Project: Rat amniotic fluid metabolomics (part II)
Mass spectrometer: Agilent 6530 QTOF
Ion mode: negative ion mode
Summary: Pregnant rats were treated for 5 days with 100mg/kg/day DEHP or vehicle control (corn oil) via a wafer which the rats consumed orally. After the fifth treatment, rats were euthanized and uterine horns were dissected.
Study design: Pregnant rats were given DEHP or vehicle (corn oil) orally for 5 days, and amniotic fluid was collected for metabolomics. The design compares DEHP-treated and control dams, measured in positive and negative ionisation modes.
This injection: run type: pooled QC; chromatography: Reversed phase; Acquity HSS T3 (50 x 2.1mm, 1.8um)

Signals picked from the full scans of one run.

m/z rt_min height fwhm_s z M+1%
129.056 4.29 2.2e5 7 1 6
281.101 4.29 1.3e4 5 1 15
187.014 4.29 8.7e3 8 - -
197.043 4.30 2.2e4 9 1 9
259.013 4.30 5.6e3 7 - -
153.019 4.38 8.3e3 7 1 9
332.059 4.46 1.4e4 5 1 17
342.088 4.46 5.3e3 4 1 26
259.130 4.57 2.3e4 12 1 13
197.043 4.69 3.0e4 12 1 8
187.014 4.69 1.2e4 12 1 7
129.056 4.70 4.8e5 7 1 6
281.101 4.70 3.0e4 5 1 14
259.014 4.70 8.7e3 8 1 12
178.051 4.79 7.8e3 8 - -
232.119 4.99 8.8e3 8 - -
293.114 5.02 1.6e4 11 1 17
266.995 5.28 6.8e3 8 1 10
137.037 5.29 2.5e4 7 1 7
205.025 5.29 2.2e4 8 1 10
297.064 5.29 1.8e4 8 1 16
194.996 5.29 1.0e4 10 - -
187.007 5.36 1.1e4 6 - -
131.071 5.48 5.9e3 7 - -
168.989 5.50 6.1e4 7 1 4
212.979 5.51 8.7e4 7 1 5
192.066 5.61 5.4e3 6 - -
411.127 5.65 8.9e3 5 1 19
131.071 6.10 1.5e4 9 - -
243.081 6.26 1.4e4 6 1 16
131.071 6.35 1.4e4 9 1 8
361.129 6.35 1.4e4 6 1 23
249.088 6.47 7.1e3 7 1 15
345.134 6.60 1.5e4 7 1 20
242.943 6.92 6.1e3 189 - -
165.055 7.03 1.1e4 8 1 11
172.098 7.15 7.1e3 6 1 13
413.122 7.40 6.0e3 6 1 28
345.134 7.40 5.9e4 6 1 23
112.986 7.55 2.2e4 292 - -
145.042 7.63 8.1e3 6 1 14
206.082 7.70 8.5e3 6 - -
174.956 8.07 1.9e4 225 - -
201.022 8.14 8.5e4 22 1 10
201.108 8.20 7.4e3 4 - -
137.024 8.21 1.9e4 12 1 8
202.108 8.21 7.1e3 7 1 15
414.126 8.48 1.2e4 9 1 21
781.242 8.48 7.2e3 9 - -
691.278 8.51 1.4e6 5 1 45
713.260 8.51 1.9e5 5 1 40
381.112 8.51 1.1e5 6 1 21
239.144 8.51 5.7e3 6 1 21
816.142 8.51 5.6e3 5 1 52
345.135 8.51 1.4e6 6 1 21
775.228 8.51 1.0e4 6 1 44
391.140 8.51 5.3e3 6 1 26
475.092 8.54 1.3e4 9 1 29
413.122 8.55 5.6e4 9 - -
403.093 8.55 1.2e4 10 1 23
481.109 8.57 9.1e3 6 - -
236.092 8.72 7.1e3 6 1 21
405.109 8.91 6.9e3 5 1 22
347.151 8.92 1.7e5 5 1 20
415.138 8.92 2.2e4 5 1 24
383.127 8.92 1.7e4 5 1 23
695.307 8.92 9.5e3 3 1 43
483.124 8.92 5.7e3 5 1 21
477.109 8.92 5.4e3 5 1 23
297.098 9.26 2.3e4 6 1 17
487.306 9.98 6.8e3 6 1 34
187.097 10.77 1.1e4 5 1 11
253.050 11.69 6.0e3 5 1 16
359.125 11.89 7.5e3 4 1 20
119.036 12.64 6.4e3 816 - -
379.169 14.22 5.2e3 5 1 27
421.187 14.53 6.0e4 5 1 24
411.159 14.53 5.2e4 5 1 22
412.161 14.53 1.3e4 7 - -
293.139 14.54 7.7e3 4 1 20
251.092 14.54 5.8e3 7 1 21
253.144 14.89 1.2e4 12 - -
345.172 15.06 5.4e3 5 1 21
221.118 15.09 6.5e3 6 1 14
193.087 15.15 7.1e3 7 1 15
277.144 15.34 6.8e3 5 1 20
391.212 15.46 9.0e3 5 1 29
381.183 15.46 8.2e3 5 1 20
313.119 15.65 6.2e3 5 1 19
514.284 15.69 8.0e3 13 1 34
307.119 15.79 2.5e4 5 1 19
329.101 15.79 6.7e3 5 1 22
159.102 15.80 4.2e4 5 1 9
242.176 15.85 1.7e4 5 1 15
294.184 16.16 9.3e3 6 1 17
272.186 16.16 6.6e3 6 1 19
309.170 17.32 1.4e4 5 1 21
293.176 17.42 2.0e4 5 1 20
349.238 17.64 9.4e3 5 1 26
293.176 17.69 1.7e4 5 1 18
